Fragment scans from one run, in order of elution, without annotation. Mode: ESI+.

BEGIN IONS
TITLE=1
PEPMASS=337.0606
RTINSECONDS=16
132.002 47
138.051 10
146.018 33
160.033 8
175.045 23
178.008 26
189.059 8
203.075 31
204.023 66
217.055 8
221.050 11
221.087 8
233.050 18
235.066 6
247.064 8
261.045 11
279.055 63
337.061 100
END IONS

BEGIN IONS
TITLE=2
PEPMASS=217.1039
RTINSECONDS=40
68.050 5
84.959 6
95.062 11
217.103 100
END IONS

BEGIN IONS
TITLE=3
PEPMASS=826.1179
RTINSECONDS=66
146.058 4
188.071 25
189.072 3
205.096 12
249.059 6
622.028 100
623.030 15
624.027 2
END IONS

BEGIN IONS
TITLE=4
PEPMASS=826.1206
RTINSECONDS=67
175.038 2
188.069 41
189.073 8
205.097 14
227.072 3
249.061 7
540.009 3
622.027 100
623.032 16
624.032 2
END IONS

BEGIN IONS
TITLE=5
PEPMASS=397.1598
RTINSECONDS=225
361.183 6
362.193 1
397.160 100
END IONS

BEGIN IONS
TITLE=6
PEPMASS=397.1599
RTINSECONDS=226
140.068 2
223.072 3
234.139 2
361.182 10
379.156 2
397.160 100
END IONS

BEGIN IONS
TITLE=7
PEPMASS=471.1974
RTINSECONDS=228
84.018 1
108.043 1
134.061 1
135.001 1
156.012 1
156.076 3
259.120 1
285.130 1
288.192 1
311.083 1
353.091 2
354.094 1
435.223 12
436.222 3
437.231 1
471.196 100
END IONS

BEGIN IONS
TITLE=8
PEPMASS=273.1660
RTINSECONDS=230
84.960 15
123.118 5
271.149 10
273.167 100
END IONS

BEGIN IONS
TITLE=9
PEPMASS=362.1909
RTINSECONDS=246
362.192 100
END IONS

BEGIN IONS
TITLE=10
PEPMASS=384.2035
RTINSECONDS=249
175.034 4
196.084 4
233.076 9
384.204 100
END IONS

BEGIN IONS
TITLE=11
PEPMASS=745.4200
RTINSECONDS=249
644.014 1
743.382 1
745.419 100
END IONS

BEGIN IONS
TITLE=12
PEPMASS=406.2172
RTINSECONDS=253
246.183 15
264.196 9
312.911 5
406.219 100
END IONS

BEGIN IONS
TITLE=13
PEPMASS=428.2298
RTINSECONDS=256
89.057 3
140.069 4
145.019 3
209.084 2
261.206 3
425.261 3
425.725 5
428.229 100
END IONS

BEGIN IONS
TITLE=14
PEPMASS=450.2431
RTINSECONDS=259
133.087 2
149.022 1
174.070 1
255.209 2
288.196 2
304.191 2
447.235 4
447.742 3
448.233 2
448.339 1
450.243 100
END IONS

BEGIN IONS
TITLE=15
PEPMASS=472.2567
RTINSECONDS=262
89.060 1
140.067 2
290.213 4
469.247 6
469.750 2
470.256 2
472.256 100
END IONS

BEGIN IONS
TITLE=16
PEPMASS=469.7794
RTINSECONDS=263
133.083 100
214.928 82
END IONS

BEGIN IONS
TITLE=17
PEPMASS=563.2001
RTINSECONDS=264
389.229 7
527.224 10
529.222 6
563.200 100
END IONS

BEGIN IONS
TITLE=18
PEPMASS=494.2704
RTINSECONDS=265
89.059 2
318.204 2
332.223 4
333.224 2
491.162 34
491.260 4
491.766 4
492.167 17
492.291 5
494.270 100
END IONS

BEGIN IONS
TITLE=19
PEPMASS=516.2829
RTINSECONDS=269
513.288 5
516.282 100
END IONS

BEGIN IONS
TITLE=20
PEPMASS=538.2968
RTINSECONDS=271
535.287 4
536.285 2
538.296 100
END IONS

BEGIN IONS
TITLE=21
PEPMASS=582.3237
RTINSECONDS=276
133.088 10
176.067 7
352.105 6
582.321 100
END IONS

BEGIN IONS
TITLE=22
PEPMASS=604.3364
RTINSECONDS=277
135.003 2
601.309 3
602.335 2
604.336 100
END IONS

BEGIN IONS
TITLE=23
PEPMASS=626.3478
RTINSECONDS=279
332.961 2
393.971 2
394.968 2
414.981 2
479.000 3
541.007 8
542.010 4
559.014 3
622.030 3
623.031 100
624.034 25
626.348 42
END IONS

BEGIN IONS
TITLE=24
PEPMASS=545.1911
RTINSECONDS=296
369.152 6
509.209 5
545.189 100
END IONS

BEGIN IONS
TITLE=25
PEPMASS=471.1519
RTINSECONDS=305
142.937 3
164.920 8
258.169 5
290.212 3
435.177 4
471.152 100
END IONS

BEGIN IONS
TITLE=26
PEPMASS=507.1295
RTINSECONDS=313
162.017 5
439.182 4
471.153 9
473.146 8
507.127 100
END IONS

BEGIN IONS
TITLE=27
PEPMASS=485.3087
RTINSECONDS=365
140.065 5
482.283 7
483.292 10
485.308 100
END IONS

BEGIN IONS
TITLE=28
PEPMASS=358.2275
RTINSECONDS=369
237.138 1
238.142 1
251.152 1
315.187 1
342.198 14
343.202 9
344.205 1
346.176 1
358.228 100
END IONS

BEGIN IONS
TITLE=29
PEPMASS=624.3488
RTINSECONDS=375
255.210 7
273.222 2
393.972 2
455.988 2
475.995 3
477.989 5
540.007 12
541.010 2
558.017 4
622.028 100
END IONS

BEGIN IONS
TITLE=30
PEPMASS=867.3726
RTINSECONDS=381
437.195 7
453.167 100
454.170 30
455.166 10
456.160 2
END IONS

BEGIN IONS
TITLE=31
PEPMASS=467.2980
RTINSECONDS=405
161.094 4
282.210 8
304.190 4
384.103 7
465.281 16
467.298 100
END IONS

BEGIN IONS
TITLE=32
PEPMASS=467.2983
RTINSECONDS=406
239.065 4
282.203 5
369.200 4
465.281 26
467.299 100
END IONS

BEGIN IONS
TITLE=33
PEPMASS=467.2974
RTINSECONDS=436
99.044 6
151.110 5
173.131 7
385.285 6
429.337 8
437.190 7
467.299 100
END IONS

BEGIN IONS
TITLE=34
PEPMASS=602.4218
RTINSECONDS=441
138.090 5
177.128 7
204.136 6
264.193 13
283.169 100
284.174 20
339.231 14
340.234 10
602.422 90
END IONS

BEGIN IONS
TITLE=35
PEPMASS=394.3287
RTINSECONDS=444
293.179 5
394.330 100
END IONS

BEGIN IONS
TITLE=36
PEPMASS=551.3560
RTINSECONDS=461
186.083 6
465.250 4
551.357 100
END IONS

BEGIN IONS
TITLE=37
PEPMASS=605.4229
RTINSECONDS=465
262.996 3
605.424 100
END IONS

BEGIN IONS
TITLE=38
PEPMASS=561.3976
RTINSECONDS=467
282.285 3
561.396 100
END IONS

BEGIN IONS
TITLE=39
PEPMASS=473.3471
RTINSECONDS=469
123.118 4
140.037 6
337.208 3
345.243 3
473.344 100
END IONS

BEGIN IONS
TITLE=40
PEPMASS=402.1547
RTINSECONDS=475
81.070 4
93.067 3
105.067 3
107.085 3
109.064 3
121.100 8
135.115 3
157.101 4
159.115 14
160.121 3
167.993 100
168.997 7
169.988 11
283.264 3
311.294 9
343.221 6
345.237 7
402.154 5
END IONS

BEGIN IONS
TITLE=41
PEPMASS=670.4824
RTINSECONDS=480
138.088 4
244.142 3
283.170 66
284.171 17
332.256 13
339.232 20
340.237 5
343.224 3
344.258 3
614.427 3
615.428 4
670.484 100
END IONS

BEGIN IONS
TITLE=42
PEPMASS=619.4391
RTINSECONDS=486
125.990 5
269.939 6
289.941 4
331.952 12
333.951 4
351.961 5
353.959 6
393.971 21
413.978 13
415.970 14
455.989 18
475.996 17
477.989 27
478.979 4
540.005 94
541.011 5
558.019 35
619.438 100
END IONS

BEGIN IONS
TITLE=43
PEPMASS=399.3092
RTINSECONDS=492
109.100 3
283.265 4
311.296 12
399.307 100
END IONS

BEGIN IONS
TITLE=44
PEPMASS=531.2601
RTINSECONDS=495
140.067 3
361.233 5
362.241 2
375.172 5
403.298 2
528.397 2
531.260 100
END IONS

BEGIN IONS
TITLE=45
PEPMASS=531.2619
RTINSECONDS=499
147.116 4
361.236 5
375.171 11
529.348 5
531.262 100
END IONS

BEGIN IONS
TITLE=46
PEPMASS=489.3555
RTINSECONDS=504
153.126 7
211.091 7
263.044 38
319.111 58
320.115 15
375.173 56
376.175 25
451.306 11
487.361 13
489.355 100
END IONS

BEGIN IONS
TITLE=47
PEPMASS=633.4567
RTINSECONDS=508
283.262 4
311.293 6
519.258 6
633.453 100
END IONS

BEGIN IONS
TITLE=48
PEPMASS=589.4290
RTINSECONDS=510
82.944 3
587.550 35
589.428 100
END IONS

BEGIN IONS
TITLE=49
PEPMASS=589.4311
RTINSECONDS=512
135.004 5
519.260 6
587.365 7
587.548 90
589.432 100
END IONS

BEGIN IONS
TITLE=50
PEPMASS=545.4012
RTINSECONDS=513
545.404 100
END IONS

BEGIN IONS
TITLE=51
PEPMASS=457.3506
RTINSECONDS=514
157.084 3
343.221 12
345.242 3
457.350 100
END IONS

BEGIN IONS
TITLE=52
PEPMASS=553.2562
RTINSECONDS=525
298.348 4
419.184 2
550.547 3
550.628 100
551.633 49
553.257 36
END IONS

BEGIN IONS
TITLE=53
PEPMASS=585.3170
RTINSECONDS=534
119.085 11
123.113 12
145.096 14
161.094 10
187.144 12
299.134 11
311.299 11
400.317 24
418.331 100
419.331 42
583.361 11
END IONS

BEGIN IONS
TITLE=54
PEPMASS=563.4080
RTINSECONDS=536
163.067 4
259.166 92
260.168 20
281.297 6
282.277 44
283.279 9
299.305 12
309.324 11
310.310 44
311.316 5
327.229 95
327.337 5
328.232 11
328.340 6
359.218 6
560.418 6
561.410 15
563.406 100
END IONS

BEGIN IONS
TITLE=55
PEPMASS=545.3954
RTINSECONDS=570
80.948 1
147.077 1
148.084 1
160.080 1
184.885 2
216.144 1
283.204 1
298.346 2
352.235 1
528.478 2
543.424 2
545.396 100
END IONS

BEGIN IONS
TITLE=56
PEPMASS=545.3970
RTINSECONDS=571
147.075 1
148.083 1
184.887 2
185.891 1
215.140 4
216.145 1
216.922 1
227.142 1
283.203 1
284.175 2
298.345 1
528.483 1
529.481 1
543.384 1
543.434 2
545.396 100
END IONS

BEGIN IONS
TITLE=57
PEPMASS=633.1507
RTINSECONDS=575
123.040 2
184.889 2
223.062 2
224.063 2
225.044 2
227.039 1
283.261 2
287.006 2
299.061 3
301.057 1
311.294 2
327.227 7
328.230 2
330.242 2
357.069 6
361.026 2
631.474 9
633.150 100
END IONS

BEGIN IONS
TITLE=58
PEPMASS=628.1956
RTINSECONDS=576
73.045 8
197.077 8
223.062 48
225.044 22
267.001 20
281.051 22
285.011 25
299.059 27
300.062 8
327.229 30
328.233 13
341.020 14
355.071 100
356.072 32
357.067 19
359.030 27
371.101 29
373.099 9
END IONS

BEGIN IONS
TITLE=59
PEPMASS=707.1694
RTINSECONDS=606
184.888 1
223.066 1
225.040 1
225.061 1
281.050 1
284.812 1
285.013 1
299.061 1
342.018 1
343.008 1
355.069 2
356.066 1
357.066 2
358.066 1
359.030 1
361.026 1
373.102 1
707.169 100
END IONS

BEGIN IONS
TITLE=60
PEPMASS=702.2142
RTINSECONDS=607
149.046 15
184.889 15
223.062 63
224.062 17
225.044 18
281.050 24
285.013 33
297.082 14
299.062 57
300.059 18
341.017 27
355.070 100
356.069 55
357.065 16
359.028 54
371.099 17
372.104 14
429.089 32
END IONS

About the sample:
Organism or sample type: Homo sapiens
Instrument: maXis
Preparation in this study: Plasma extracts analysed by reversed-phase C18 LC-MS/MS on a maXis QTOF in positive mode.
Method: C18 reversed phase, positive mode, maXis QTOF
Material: blood plasma
Project: ONR - Human-Plasma - QTOF
Tags: human, plasma
